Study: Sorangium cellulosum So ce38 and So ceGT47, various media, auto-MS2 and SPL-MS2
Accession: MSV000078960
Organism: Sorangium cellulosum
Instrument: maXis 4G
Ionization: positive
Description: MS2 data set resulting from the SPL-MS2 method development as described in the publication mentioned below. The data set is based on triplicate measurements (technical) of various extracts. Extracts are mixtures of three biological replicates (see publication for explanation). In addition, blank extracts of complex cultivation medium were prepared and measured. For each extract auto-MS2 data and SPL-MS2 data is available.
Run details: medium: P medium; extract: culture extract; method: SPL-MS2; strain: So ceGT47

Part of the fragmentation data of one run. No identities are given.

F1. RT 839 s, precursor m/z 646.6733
  peak_mz INTENSITY
===================
 250.1257       100
 610.3542        90
 628.3632        50
 474.2285        49
 611.3563        38
 264.1410        31
 456.2187        28
 268.1362        25
 592.3424        21
 251.1276        20
 629.3672        18
 475.2301        17
 612.3568        11
 457.2214        11

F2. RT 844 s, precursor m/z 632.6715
  peak_mz INTENSITY
===================
 250.1251       100
 596.3383        85
 578.3283        53
 597.3396        38
 278.1197        33
 372.1989        26
 560.3152        22
 442.2001        22
 579.3318        21
 354.1872        21
 430.2029        20
 460.2118        19
 266.1208        17
 296.1296        15

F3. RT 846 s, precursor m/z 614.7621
  peak_mz INTENSITY
===================
 596.3381       100
 250.1259        81
 578.3278        75
 597.3428        38
 372.1977        26
 560.3179        26
 598.3435        25
 579.3312        22
 278.1210        20
 354.1880        18
 460.2127        17
 251.1276        16
 442.2028        16
 266.1186        13

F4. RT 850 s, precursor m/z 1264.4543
  peak_mz INTENSITY
===================
 596.3388       100
 614.3494        82
 632.3602        64
 597.3417        41
 615.3524        28
1134.6569        21
 633.3632        20
 598.3412        15
1128.6420        13
1135.6587        13
 578.3257        13
 616.3569        12
 634.3621        10
1136.6599         9

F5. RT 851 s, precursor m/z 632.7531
  peak_mz INTENSITY
===================
 250.1255       100
 596.3391        85
 578.3279        53
 278.1201        29
 597.3418        27
 579.3311        24
 372.1981        24
 354.1874        22
 460.2133        21
 266.1202        19
 251.1279        17
 560.3184        17
 430.2039        13
 598.3425        13

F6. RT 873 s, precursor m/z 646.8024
  peak_mz INTENSITY
===================
 250.1255       100
 610.3545        96
 592.3441        67
 611.3570        41
 386.2141        32
 593.3479        31
 574.3324        21
 278.1203        21
 474.2282        19
 384.1971        19
 266.1213        16
 268.1351        14
 616.3635        14
 416.2235        14

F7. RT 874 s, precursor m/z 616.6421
  peak_mz INTENSITY
===================
 250.1258       100
 444.2198       100
 598.3547        63
 426.2084        39
 445.2227        34
 268.1363        28
 599.3570        28
 580.3445        23
 251.1290        16
 278.1202        16
 266.1205        13
 581.3468        10
 562.3326        10
 372.1982         9

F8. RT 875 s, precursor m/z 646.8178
  peak_mz INTENSITY
===================
 250.1257       100
 610.3550        84
 592.3438        51
 611.3569        49
 444.2202        35
 574.3318        23
 593.3465        22
 266.1205        21
 386.2141        21
 368.2039        18
 474.2290        18
 598.3558        18
 414.2072        15
 384.1974        15

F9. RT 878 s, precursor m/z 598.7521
  peak_mz INTENSITY
===================
 444.2188       100
 250.1254        84
 580.3452        44
 445.2222        31
 426.2084        30
 268.1358        23
 581.3452        17
 278.1198        16
 562.3344        15
 266.1204        14
 427.2110        13
 251.1288        11
 296.1326        11
 372.1968         9

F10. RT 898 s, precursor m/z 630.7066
  peak_mz INTENSITY
===================
 612.3691       100
 458.2344        84
 250.1257        77
 613.3741        43
 459.2363        33
 268.1360        33
 440.2256        29
 594.3575        22
 251.1283        18
 441.2258        12
 278.1211        11
 614.3748        11
 266.1193        10
 386.2177        10

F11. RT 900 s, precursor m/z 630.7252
  peak_mz INTENSITY
===================
 612.3692       100
 458.2351        88
 250.1259        77
 613.3739        53
 440.2238        47
 459.2390        34
 594.3573        25
 268.1371        19
 576.3513        17
 614.3723        14
 278.1210        14
 320.1299        14
 266.1189        13
 251.1267        13

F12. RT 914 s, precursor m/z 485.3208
  peak_mz INTENSITY
===================
 485.3217       100
 423.3212         8
 425.2966         4
 467.3119         3
 424.3209         3

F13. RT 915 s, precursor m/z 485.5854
  peak_mz INTENSITY
===================
 463.3413       100
 423.3199        61
 464.3450        34
 445.3307        25
 467.3154        19
 425.3018        18
 424.3220        17
 446.3328        14
 275.1230        14
 218.1602        13
 389.2328        11
 426.3087        11
 441.2644        11

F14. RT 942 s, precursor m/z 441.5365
  peak_mz INTENSITY
===================
 419.3121       100
 380.2972        56
 282.2773        53
 355.2636        49
 420.3148        44
 401.3034        35

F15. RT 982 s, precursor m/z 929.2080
  peak_mz INTENSITY
===================
 910.5844       100
 911.5858        49
 570.3383        30
 568.3259        28
 912.5836        23
 688.5258        18
 729.5494        18
 893.5755        18
 814.4865        17
 571.3400        16
 439.2826        15
 552.3295        14
 660.5291        14
 455.2996        12

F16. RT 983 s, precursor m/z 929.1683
  peak_mz INTENSITY
===================
 910.5807       100
 911.5855        58
 570.3421        20
 912.5853        18
 892.5683        17
 893.5793        15
 552.3301        13
 814.4821        12
 586.3370        12
 568.3268         9
 571.3415         8
 569.3286         7
 815.4913         7
 472.2282         6

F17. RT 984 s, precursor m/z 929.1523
  peak_mz INTENSITY
===================
 910.5829       100
 911.5853        70
 570.3410        22
 912.5897        22
 892.5695        22
 568.3224        19
 586.3350        15
 814.4807        14
 893.5733        14
 571.3461        13
 552.3314        13
 569.3268        10
 815.4977        10
 437.2670         8

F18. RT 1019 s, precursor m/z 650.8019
  peak_mz INTENSITY
===================
 509.4911       100
 510.4951        45
 268.2628         9
 511.4999         6
 383.2568         5
 309.2807         5
 426.2950         3
 211.2419         3
 512.4965         3
 509.4423         2
 355.3110         2
 460.2802         2
 358.7281         2
 185.9531         2

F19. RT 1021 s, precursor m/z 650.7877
  peak_mz INTENSITY
===================
 509.4917       100
 510.4946        39
 268.2628        13
 511.4964         8
 211.2421         4
 225.2206         3
 309.2773         3
 285.2818         3
 283.2626         3
 269.2664         3
 383.2566         2
 510.5536         2
 606.4913         2
 243.2345         2

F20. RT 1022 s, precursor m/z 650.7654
  peak_mz INTENSITY
===================
 509.4916       100
 510.4947        46
 268.2635        12
 511.4984        11
 383.2526         3
 309.2748         3
 211.2413         3
 225.2203         3
 283.2661         3
 353.3029         3
 267.2663         3
 285.2809         3
 509.3202         2

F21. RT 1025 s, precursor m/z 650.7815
  peak_mz INTENSITY
===================
 509.4914       100
 510.4955        35
 268.2627        11
 511.4962         6
 211.2430         3
 512.5014         3
 225.2198         2
 383.2520         2

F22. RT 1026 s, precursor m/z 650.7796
  peak_mz INTENSITY
===================
 509.4921       100
 510.4951        44
 268.2643        10
 511.4980        10
 383.2544         5
 426.2931         3
 207.2112         2
 283.2617         2

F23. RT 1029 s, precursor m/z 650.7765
  peak_mz INTENSITY
===================
 509.4920       100
 510.4944        41
 268.2630        10
 383.2536         7
 511.4972         6
 283.2621         2
 384.2593         2

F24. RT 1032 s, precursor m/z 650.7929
  peak_mz INTENSITY
===================
 509.4920       100
 510.4947        33
 268.2624        11
 511.4959         9
 383.2548         4
 426.2943         3
 267.2682         3
 211.2440         2

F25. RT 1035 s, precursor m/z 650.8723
  peak_mz INTENSITY
===================
 509.4919       100
 510.4950        35
 268.2635        10
 511.4983         7
 383.2558         3
 211.2412         2

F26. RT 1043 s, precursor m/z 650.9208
  peak_mz INTENSITY
===================
 509.4918       100
 510.4948        41
 268.2627        11
 511.4985         9
 383.2546         4
 269.2682         3
 512.5016         3

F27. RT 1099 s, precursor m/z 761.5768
  peak_mz INTENSITY
===================
 588.5332       100
 570.5229        82
 589.5364        52
 571.5257        35
 621.5235        15
 590.5386        15
 318.2779        13
 552.5123        10
 729.5547         8
 553.5145         8
 620.5219         8
 660.5321         7
 600.5399         7
 283.2393         7

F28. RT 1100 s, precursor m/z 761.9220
  peak_mz INTENSITY
===================
 588.5330       100
 570.5236        99
 589.5363        54
 571.5258        32
 552.5131        19
 318.2787        19
 620.5206        14
 553.5172        11
 590.5436        11
 711.5406        11
 618.5471        10
 650.5063        10
 636.5356        10
 660.5302         9

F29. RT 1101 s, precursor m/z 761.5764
  peak_mz INTENSITY
===================
 588.5332       100
 570.5223        71
 589.5366        39
 571.5267        32
 552.5126        20
 660.5280        20
 318.2787        16
 588.4976        16
 570.4813        15
 590.5435        15
 620.5212        13
 602.5469        11
 713.5556        10
 603.5477         9

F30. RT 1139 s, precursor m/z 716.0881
  peak_mz INTENSITY
===================
 574.5520       100
 572.5388        56
 575.5007        56
 573.5408        45
 556.5421        41
 554.5276        34
 575.5574        30
 304.2996        24
 576.5031        24
 348.3241        21
 622.5177        21
 285.2573        20
 349.3279        15
 557.5466        15
